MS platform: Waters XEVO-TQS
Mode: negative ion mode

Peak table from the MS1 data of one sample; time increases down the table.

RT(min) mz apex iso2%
12.65 158.896 9.4e5 -
12.69 269.074 1.6e6 -
12.69 452.286 1.5e6 -
12.74 200.701 1.7e6 -
12.74 151.661 1.5e6 -
12.74 227.014 1.3e6 -
12.74 60.043 1.2e6 -
12.74 161.072 8.7e5 -
12.78 226.886 1.6e6 -
12.78 93.272 1.6e6 -
12.78 134.887 1.5e6 -
12.78 249.100 1.3e6 -
12.82 338.917 1.5e6 -
12.82 292.889 1.4e6 -
12.82 158.960 1.3e6 -
12.82 293.145 1.1e6 -
12.82 171.572 1.0e6 -
12.87 220.868 1.1e6 -
12.91 264.785 1.7e6 -
12.91 135.719 1.6e6 -
12.91 172.532 1.5e6 -
12.91 136.616 1.5e6 -
12.91 92.567 1.1e6 -
12.91 240.842 1.1e6 -
12.91 168.819 1.1e6 -
12.91 201.854 1.0e6 -
12.96 632.348 1.7e6 -
12.96 269.266 1.6e6 -
12.96 499.143 1.5e6 -
12.96 284.502 1.1e6 -
12.96 196.860 9.4e5 -
13.00 268.626 1.5e6 -
13.00 293.017 1.5e6 -
13.00 632.284 1.4e6 -
13.00 173.108 1.3e6 -
13.00 632.668 1.2e6 -
13.00 119.137 1.1e6 -
13.04 88.982 1.6e6 -
13.04 89.238 1.6e6 -
13.04 158.511 1.1e6 -
13.04 174.965 1.0e6 -
13.04 135.143 9.7e5 -
13.09 171.444 1.7e6 -
13.09 200.894 1.7e6 -
13.09 92.631 1.4e6 -
13.09 421.816 1.2e6 -
13.13 479.427 1.4e6 -
13.13 292.825 1.1e6 -
13.13 218.243 1.1e6 -
13.18 268.882 1.6e6 -
13.18 89.174 1.5e6 -
13.18 136.680 1.4e6 -
13.18 159.024 1.4e6 -
13.18 422.072 1.4e6 -
13.18 241.098 1.4e6 -
13.18 156.719 1.3e6 -
13.18 576.212 1.0e6 -
13.22 172.724 1.7e6 -
13.22 146.539 1.6e6 -
13.22 156.783 1.5e6 -
13.22 479.619 1.4e6 -
13.22 632.220 1.2e6 -
13.22 174.837 1.2e6 -
13.22 268.754 1.1e6 -
13.26 170.804 1.5e6 -
13.26 158.832 1.5e6 -
13.26 240.970 1.3e6 -
13.26 174.645 1.2e6 -
13.26 218.115 1.0e6 -
13.31 171.636 1.6e6 -
13.31 156.911 1.5e6 -
13.31 168.691 1.5e6 -
13.31 170.548 1.4e6 -
13.31 172.468 1.4e6 -
13.31 116.576 1.4e6 -
13.31 248.716 1.3e6 -
13.31 253.005 8.9e5 -
13.35 174.709 1.6e6 -
13.35 93.272 1.6e6 -
13.35 135.015 1.4e6 -
13.35 169.139 1.2e6 -
13.35 134.567 1.0e6 -
13.35 120.866 8.2e5 -
13.39 123.875 1.3e6 -
13.39 479.491 1.2e6 -
13.44 173.172 1.7e6 -
13.44 151.533 1.4e6 -
13.44 576.276 1.4e6 -
13.44 227.142 1.3e6 -
13.44 88.790 1.2e6 -
13.44 269.394 9.8e5 -
13.44 158.703 9.7e5 -
13.48 134.695 1.6e6 -
13.48 264.977 1.6e6 -
13.48 136.232 1.5e6 -
13.48 157.103 1.3e6 -
13.48 165.042 1.1e6 -
13.48 172.276 1.0e6 -
13.48 118.945 9.7e5 -
13.53 200.765 1.6e6 -
13.53 61.451 1.4e6 -
13.53 168.499 1.1e6 -
13.57 134.823 1.7e6 -
13.57 160.880 1.1e6 -
13.57 325.281 1.0e6 -
13.61 152.237 1.6e6 -
13.61 136.040 1.5e6 -
13.61 137.000 1.5e6 -
13.61 137.192 1.4e6 -
13.61 119.201 1.0e6 -
13.66 165.106 1.6e6 -
13.66 135.655 1.4e6 -
13.66 171.188 1.4e6 -
13.66 227.078 1.0e6 -
13.70 169.075 1.6e6 -
13.70 284.502 1.4e6 -
13.70 89.110 1.3e6 -
13.70 265.297 1.3e6 -
13.70 137.832 9.0e5 -
13.75 171.444 1.5e6 -
13.75 137.128 1.4e6 -
13.75 256.526 1.2e6 -
13.75 95.192 8.3e5 -
13.79 95.256 1.5e6 -
13.79 479.555 1.5e6 -
13.79 292.953 1.1e6 -
13.83 88.854 1.4e6 -
13.83 158.768 1.3e6 -
13.83 268.690 1.3e6 -
13.83 152.365 1.3e6 -
13.83 88.598 8.1e5 -
13.88 576.532 1.4e6 -
13.88 118.881 1.1e6 -
13.92 171.636 1.6e6 -
13.92 88.726 1.4e6 -
13.92 171.700 1.4e6 -
13.92 265.233 1.4e6 -
13.92 174.773 1.3e6 -
13.92 174.645 1.2e6 -
13.92 249.228 9.9e5 -
13.97 157.039 1.6e6 -
13.97 136.808 1.6e6 -
13.97 226.822 1.5e6 -
13.97 274.900 1.4e6 -
13.97 180.535 1.4e6 -
13.97 200.829 1.4e6 -
13.97 217.859 1.2e6 -
13.97 632.476 1.2e6 -
13.97 93.336 1.1e6 -
14.01 240.906 1.4e6 -
14.01 137.704 1.3e6 -
14.01 264.913 1.3e6 -
14.01 576.340 1.2e6 -
14.10 498.311 1.6e6 -
14.10 140.457 1.5e6 -
14.10 275.028 1.0e6 -
14.10 576.468 9.3e5 -
14.14 576.148 1.6e6 -
14.14 172.276 1.3e6 -
14.14 89.238 9.7e5 -
14.14 172.468 8.7e5 -
14.19 170.996 1.4e6 -
14.19 200.958 1.3e6 -
14.19 114.528 1.3e6 -
14.19 126.052 1.2e6 -
14.19 198.845 1.0e6 -
14.23 89.174 1.7e6 -
14.23 135.783 1.6e6 -
14.23 135.719 1.5e6 -
14.23 156.655 1.5e6 -
14.23 283.862 1.4e6 -
14.23 136.168 1.2e6 -
14.23 248.716 1.2e6 -
14.23 181.111 1.0e6 -
14.23 137.768 9.5e5 -
14.27 499.207 1.5e6 -
14.27 124.195 1.4e6 -
14.32 168.947 1.4e6 -
14.32 123.939 1.1e6 -
14.36 119.137 1.4e6 -
14.36 124.003 1.3e6 -
14.36 151.533 1.2e6 -
14.36 88.982 1.2e6 -
14.36 125.732 1.1e6 -
14.40 121.250 1.5e6 -
14.40 135.655 1.0e6 -
14.45 159.088 9.4e5 -
14.49 136.744 1.7e6 -
14.49 451.710 1.6e6 -
14.49 268.818 1.5e6 -
14.49 174.581 1.3e6 -
14.49 94.808 8.4e5 -
14.54 116.961 1.6e6 -
14.54 269.394 1.3e6 -
14.54 201.086 1.3e6 -
14.54 200.894 1.2e6 -
14.58 253.261 1.2e6 -
14.58 174.517 1.1e6 -
14.58 171.188 1.1e6 -
14.58 174.709 9.7e5 -
14.58 171.444 8.6e5 -
14.62 227.206 1.5e6 -
14.62 452.350 7.7e5 -
14.67 157.231 1.7e6 -
14.67 158.575 1.2e6 -
14.67 120.930 1.1e6 -
14.67 121.186 9.9e5 -
14.67 146.475 9.3e5 -
14.76 138.088 1.2e6 -
